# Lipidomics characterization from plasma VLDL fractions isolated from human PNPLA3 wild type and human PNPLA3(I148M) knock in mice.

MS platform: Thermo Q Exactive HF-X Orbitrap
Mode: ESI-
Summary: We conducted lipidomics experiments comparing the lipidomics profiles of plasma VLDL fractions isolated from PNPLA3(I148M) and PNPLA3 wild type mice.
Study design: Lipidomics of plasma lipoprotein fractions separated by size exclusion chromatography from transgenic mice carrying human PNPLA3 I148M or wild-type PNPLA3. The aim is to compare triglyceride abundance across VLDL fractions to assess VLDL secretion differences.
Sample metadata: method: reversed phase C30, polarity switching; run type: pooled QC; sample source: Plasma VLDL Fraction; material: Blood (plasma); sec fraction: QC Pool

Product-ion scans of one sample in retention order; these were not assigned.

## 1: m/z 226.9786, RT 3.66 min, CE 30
m/z 68.995:21.8 100.933:4.6 112.985:100.0 115.920:6.8 194.921:35.9.

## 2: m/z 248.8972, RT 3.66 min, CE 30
m/z 248.899:0.5 248.944:0.6 248.974:100.0 249.004:0.7.

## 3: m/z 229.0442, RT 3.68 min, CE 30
m/z 68.995:15.6 102.928:7.3 112.985:60.4 182.988:4.3 196.915:100.0.

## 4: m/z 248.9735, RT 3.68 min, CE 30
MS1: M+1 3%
m/z 248.902:0.6 248.944:0.6 248.974:100.0 249.005:0.7.

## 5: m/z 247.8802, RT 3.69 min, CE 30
m/z 118.923:61.1 134.894:20.5 212.911:100.0 224.963:4.8.

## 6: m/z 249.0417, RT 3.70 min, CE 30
m/z 248.943:0.8 248.949:0.5 248.974:100.0 248.997:0.5 249.004:0.6.

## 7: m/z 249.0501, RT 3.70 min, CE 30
m/z 248.950:0.7 248.974:100.0 249.004:0.9 249.044:0.5.

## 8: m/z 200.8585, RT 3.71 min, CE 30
m/z 99.925:24.5 112.939:1.4 200.859:100.0.

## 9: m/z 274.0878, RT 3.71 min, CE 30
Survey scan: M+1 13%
m/z 56.985:30.0 100.932:32.5 115.920:40.8 179.840:60.9 223.810:100.0 245.906:33.7.

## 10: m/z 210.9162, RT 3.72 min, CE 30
m/z 116.929:100.0 210.916:67.5.

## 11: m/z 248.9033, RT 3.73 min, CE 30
m/z 248.901:0.6 248.943:0.7 248.949:0.5 248.973:100.0 249.004:0.6.

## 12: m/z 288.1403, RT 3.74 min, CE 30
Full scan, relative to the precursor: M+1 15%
m/z 90.067:5.3 99.925:22.5 100.932:8.6 115.920:14.8 116.927:13.6 159.983:12.5 161.889:9.0 169.111:5.3 202.030:17.1 220.907:39.6 230.098:6.6 245.085:100.0 288.141:9.6.

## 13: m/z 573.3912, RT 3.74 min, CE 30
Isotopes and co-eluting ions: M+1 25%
m/z 104.934:12.7 127.151:13.5 155.848:13.1 166.959:12.7 204.113:16.1 220.881:14.9 220.893:67.3 220.910:43.7 288.293:100.0 436.345:14.5 549.122:13.9.

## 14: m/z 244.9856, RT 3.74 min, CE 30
m/z 99.925:11.1 118.923:100.0 180.989:75.6 200.859:10.0 201.850:4.1.

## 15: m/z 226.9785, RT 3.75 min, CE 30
m/z 68.995:21.1 100.933:4.7 112.985:100.0 115.920:7.8 158.978:4.9 194.921:38.0.

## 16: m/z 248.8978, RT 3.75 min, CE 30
m/z 248.901:0.6 248.944:0.5 248.950:0.7 248.973:100.0 249.004:0.8.

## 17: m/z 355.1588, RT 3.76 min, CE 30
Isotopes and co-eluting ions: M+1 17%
m/z 99.925:42.0 100.881:7.2 100.932:16.7 115.056:6.9 115.920:19.9 116.928:100.0 118.124:6.7 122.874:7.0 126.827:8.5 144.183:7.4 147.136:8.2 316.938:7.1 318.720:7.5 355.159:62.3.

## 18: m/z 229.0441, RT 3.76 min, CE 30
m/z 68.994:14.8 102.928:7.1 112.985:60.9 182.988:4.9 196.916:100.0.

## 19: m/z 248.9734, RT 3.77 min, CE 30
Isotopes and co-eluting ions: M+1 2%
m/z 248.898:0.6 248.943:0.7 248.949:0.5 248.974:100.0 248.997:0.6.

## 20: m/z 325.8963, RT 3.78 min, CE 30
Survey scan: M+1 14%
m/z 118.923:38.6 212.911:100.0.

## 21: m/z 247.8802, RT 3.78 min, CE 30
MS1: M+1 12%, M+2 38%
m/z 118.923:55.2 134.894:20.6 212.911:100.0 224.963:4.6.

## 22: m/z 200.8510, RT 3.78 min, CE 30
m/z 99.925:100.0 112.939:5.0.

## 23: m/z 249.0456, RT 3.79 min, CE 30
m/z 62.242:100.0.

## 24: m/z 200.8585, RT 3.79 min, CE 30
m/z 99.925:24.2 112.939:1.0 200.859:100.0.

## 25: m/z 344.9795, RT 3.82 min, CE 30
m/z 64.045:23.0 68.093:24.2 90.059:21.6 98.093:21.9 175.965:21.1 220.806:29.4 225.142:26.9 240.039:22.3 280.983:100.0 334.988:24.0.

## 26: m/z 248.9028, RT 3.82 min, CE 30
m/z 248.943:0.7 248.950:0.6 248.974:100.0 249.004:0.6 249.046:0.5.

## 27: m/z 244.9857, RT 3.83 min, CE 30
m/z 99.925:12.5 118.923:100.0 180.989:70.0 200.859:8.3.

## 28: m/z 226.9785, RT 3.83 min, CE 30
m/z 68.994:24.1 99.925:4.6 100.933:5.0 112.985:100.0 115.920:7.9 194.921:34.6.

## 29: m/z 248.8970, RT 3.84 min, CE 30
m/z 248.901:0.5 248.943:0.5 248.949:0.6 248.973:100.0 249.004:0.7.

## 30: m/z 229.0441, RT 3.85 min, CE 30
m/z 68.994:13.6 102.928:6.6 112.984:59.5 182.988:4.2 196.916:100.0 199.851:4.2.

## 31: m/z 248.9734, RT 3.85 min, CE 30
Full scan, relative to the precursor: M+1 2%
m/z 248.973:100.0 249.004:0.8.

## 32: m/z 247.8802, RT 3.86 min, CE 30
m/z 118.923:59.3 134.894:22.3 212.911:100.0.

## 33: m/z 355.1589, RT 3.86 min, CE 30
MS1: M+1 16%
m/z 60.939:7.8 63.918:10.1 99.925:43.2 100.933:20.2 115.920:24.0 116.928:100.0 117.951:8.7 151.065:7.6 225.139:9.6 230.929:8.1 281.993:7.7 311.169:13.6 355.159:93.5.

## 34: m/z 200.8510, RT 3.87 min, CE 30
m/z 99.925:100.0 112.939:5.3.

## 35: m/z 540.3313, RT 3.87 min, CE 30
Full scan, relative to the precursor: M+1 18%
m/z 72.949:12.4 105.128:12.0 108.015:11.4 119.105:14.8 135.862:14.3 221.020:17.1 221.033:16.5 221.046:89.6 221.060:25.2 243.891:14.9 255.233:100.0 313.021:15.7.

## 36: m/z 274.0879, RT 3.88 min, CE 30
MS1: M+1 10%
m/z 78.952:38.7 79.934:41.4 99.925:100.0 134.881:44.8 153.966:41.0 179.840:91.2 198.858:40.7 223.810:97.5 225.142:49.5.

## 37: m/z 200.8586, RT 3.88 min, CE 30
m/z 99.925:23.5 112.939:1.0 200.859:100.0.

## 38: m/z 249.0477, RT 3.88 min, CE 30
m/z 248.943:0.5 248.950:0.6 248.973:100.0 249.004:0.7 249.046:0.5.

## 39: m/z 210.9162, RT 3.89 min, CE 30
m/z 116.929:100.0 210.916:66.1.

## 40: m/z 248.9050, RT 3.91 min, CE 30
m/z 248.943:0.8 248.949:0.6 248.974:100.0 249.004:0.6.

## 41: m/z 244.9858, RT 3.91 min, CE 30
m/z 99.925:10.6 118.923:100.0 180.989:85.9 200.859:9.0.

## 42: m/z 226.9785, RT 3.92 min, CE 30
m/z 68.994:21.1 100.933:4.4 112.985:100.0 115.920:6.1 158.978:4.7 194.921:34.5.

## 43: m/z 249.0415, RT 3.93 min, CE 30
m/z 248.902:0.5 248.943:0.5 248.950:0.6 248.973:100.0 249.004:0.7.

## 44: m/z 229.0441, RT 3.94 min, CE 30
m/z 68.994:14.8 102.928:7.6 112.985:60.3 182.988:4.1 196.916:100.0.

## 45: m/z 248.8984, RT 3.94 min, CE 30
m/z 248.901:0.5 248.943:0.6 248.949:0.5 248.974:100.0 249.004:0.6.

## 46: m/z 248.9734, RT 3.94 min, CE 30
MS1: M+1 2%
m/z 248.944:0.7 248.950:0.6 248.974:100.0 249.005:0.6 249.049:0.5.

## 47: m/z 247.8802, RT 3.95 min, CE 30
m/z 118.923:63.3 134.894:20.7 212.911:100.0 224.963:4.3.

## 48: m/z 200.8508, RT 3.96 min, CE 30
m/z 99.925:100.0 112.939:6.4.

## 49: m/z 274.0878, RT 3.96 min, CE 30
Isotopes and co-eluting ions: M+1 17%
m/z 59.896:39.9 99.925:81.9 100.933:51.8 102.117:46.2 116.928:62.8 131.131:46.2 179.840:95.7 199.851:86.9 203.953:48.5 223.803:100.0 223.817:87.5 225.133:46.5 232.882:45.7.

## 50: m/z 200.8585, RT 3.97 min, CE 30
m/z 99.925:24.6 112.939:1.4 200.859:100.0.

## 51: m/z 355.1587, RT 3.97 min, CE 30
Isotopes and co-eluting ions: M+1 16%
m/z 66.047:7.3 66.918:8.1 82.008:7.8 99.925:35.6 115.920:9.8 116.928:100.0 193.785:7.6 252.057:10.2 343.158:8.6 355.159:68.1.

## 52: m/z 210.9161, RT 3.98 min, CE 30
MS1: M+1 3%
m/z 112.984:4.7 116.929:100.0 210.916:68.8.

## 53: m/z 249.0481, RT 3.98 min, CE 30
m/z 248.943:0.7 248.949:0.6 248.973:100.0 248.997:0.5 249.004:0.6.

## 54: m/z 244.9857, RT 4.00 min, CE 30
m/z 99.925:10.9 118.923:100.0 180.989:73.4 200.859:11.2 201.849:5.1.

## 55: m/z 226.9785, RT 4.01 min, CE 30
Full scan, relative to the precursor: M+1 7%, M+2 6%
m/z 68.994:23.4 100.933:4.8 112.985:100.0 115.920:6.1 158.978:4.3 194.921:35.6.

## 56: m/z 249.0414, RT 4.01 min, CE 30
m/z 248.901:0.6 248.943:0.7 248.949:0.6 248.973:100.0 249.005:0.6.

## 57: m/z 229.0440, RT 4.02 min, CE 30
m/z 68.994:14.8 102.928:6.8 112.985:59.8 182.988:4.4 196.916:100.0.

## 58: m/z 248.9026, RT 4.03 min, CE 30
m/z 248.901:0.6 248.943:0.5 248.973:100.0 249.004:0.8.

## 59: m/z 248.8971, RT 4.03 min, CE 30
m/z 248.898:0.5 248.943:0.5 248.973:100.0 249.004:0.7.

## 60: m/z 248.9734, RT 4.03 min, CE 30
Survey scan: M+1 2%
m/z 248.943:0.7 248.949:0.5 248.974:100.0 248.997:0.6 249.004:0.5.

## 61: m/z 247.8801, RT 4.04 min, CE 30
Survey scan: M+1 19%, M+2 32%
m/z 118.923:57.4 134.894:19.5 212.911:100.0.

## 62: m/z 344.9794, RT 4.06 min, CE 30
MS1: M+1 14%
m/z 56.029:11.7 58.961:12.7 99.924:14.0 104.892:11.3 131.102:13.7 192.038:14.4 225.142:21.5 268.995:13.3 280.983:100.0.

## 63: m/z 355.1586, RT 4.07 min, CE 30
m/z 58.908:6.0 99.925:34.9 100.932:13.4 115.920:18.5 116.927:100.0 186.866:6.7 333.255:7.5 355.159:54.9.

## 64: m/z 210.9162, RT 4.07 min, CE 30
m/z 112.985:4.1 116.929:100.0 210.916:68.6.

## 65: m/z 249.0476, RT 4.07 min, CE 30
m/z 248.943:0.7 248.949:0.6 248.974:100.0 248.997:0.5 249.004:0.5 249.044:0.5.

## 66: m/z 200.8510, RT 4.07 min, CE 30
m/z 99.925:100.0 112.939:5.6.

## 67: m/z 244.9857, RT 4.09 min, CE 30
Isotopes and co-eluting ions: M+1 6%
m/z 99.925:9.7 118.923:100.0 180.989:78.1 200.859:8.3.

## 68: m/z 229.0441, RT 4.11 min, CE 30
m/z 68.994:15.4 102.928:6.2 112.984:61.9 182.988:4.5 196.916:100.0.

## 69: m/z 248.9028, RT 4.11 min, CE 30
m/z 248.901:0.6 248.943:0.7 248.949:0.6 248.973:100.0 248.997:0.5 249.004:0.6.

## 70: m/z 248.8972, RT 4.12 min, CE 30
m/z 248.944:0.6 248.974:100.0 249.004:0.7.

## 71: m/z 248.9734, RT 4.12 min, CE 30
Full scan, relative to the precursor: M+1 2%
m/z 248.943:0.6 248.950:0.6 248.973:100.0 249.004:0.6 249.045:0.6.

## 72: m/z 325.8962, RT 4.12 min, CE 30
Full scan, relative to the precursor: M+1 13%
m/z 118.923:40.2 128.009:4.4 212.911:100.0 222.935:11.2.

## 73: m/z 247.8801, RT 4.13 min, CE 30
m/z 118.923:61.5 134.894:24.4 212.911:100.0 224.963:6.0.

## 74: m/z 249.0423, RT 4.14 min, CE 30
m/z 248.943:0.7 248.949:0.6 248.974:100.0 249.004:0.6.

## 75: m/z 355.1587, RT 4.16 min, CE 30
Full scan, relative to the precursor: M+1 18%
m/z 83.018:5.9 83.998:5.1 84.937:5.6 95.997:4.9 99.925:39.9 100.932:10.5 115.920:18.6 116.928:100.0 205.762:5.1 355.159:59.3.

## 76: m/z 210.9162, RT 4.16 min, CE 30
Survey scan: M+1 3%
m/z 116.929:100.0 210.916:69.3.

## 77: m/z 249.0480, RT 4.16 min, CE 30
m/z 248.943:0.5 248.950:0.7 248.974:100.0 249.004:0.8 249.045:0.5.

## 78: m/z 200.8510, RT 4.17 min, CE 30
m/z 99.925:100.0 112.939:6.1.

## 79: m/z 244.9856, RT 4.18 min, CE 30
m/z 99.925:11.3 118.923:100.0 180.989:87.1 200.859:8.6.

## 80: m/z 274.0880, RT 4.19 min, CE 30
m/z 81.042:46.5 112.910:40.3 122.135:51.8 174.060:45.2 199.851:48.4 223.806:100.0 225.147:49.4 227.972:45.1 234.194:45.3 250.004:44.1.

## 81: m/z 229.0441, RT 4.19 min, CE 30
m/z 68.995:17.2 102.928:6.6 112.985:65.5 182.988:4.9 196.916:100.0.

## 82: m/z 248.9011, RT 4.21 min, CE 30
m/z 62.242:100.0.

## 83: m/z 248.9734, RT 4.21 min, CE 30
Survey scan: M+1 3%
m/z 62.242:1.0 248.973:100.0.

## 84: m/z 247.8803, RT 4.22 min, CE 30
m/z 118.923:55.8 134.894:18.4 212.911:100.0 224.963:4.2.

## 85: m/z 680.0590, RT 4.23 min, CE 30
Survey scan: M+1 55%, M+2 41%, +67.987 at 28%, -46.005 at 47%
m/z 80.997:29.9 84.913:40.0 91.079:29.2 109.906:37.4 148.154:35.2 171.102:37.4 224.905:100.0 246.267:35.5 247.963:69.3 391.670:39.0 399.074:32.9 496.901:39.0.

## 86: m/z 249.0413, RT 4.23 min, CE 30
m/z 248.944:0.6 248.973:100.0 249.004:0.8 249.049:0.5.

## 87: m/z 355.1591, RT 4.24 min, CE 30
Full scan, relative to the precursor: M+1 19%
m/z 84.937:7.0 99.925:35.2 100.933:14.1 104.908:6.2 115.920:23.7 116.928:100.0 311.169:8.8 355.159:76.5.

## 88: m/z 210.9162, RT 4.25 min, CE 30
m/z 112.985:4.8 116.929:100.0 210.916:69.3.

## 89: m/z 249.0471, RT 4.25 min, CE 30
m/z 248.944:0.6 248.950:0.6 248.973:100.0 249.004:0.7 249.046:0.6.

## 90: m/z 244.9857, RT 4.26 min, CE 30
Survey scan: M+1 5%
m/z 99.925:9.4 118.923:100.0 180.989:75.7 200.859:10.0.

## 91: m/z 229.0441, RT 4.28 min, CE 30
m/z 68.994:20.0 102.928:7.8 112.985:78.9 182.988:4.3 196.916:100.0.
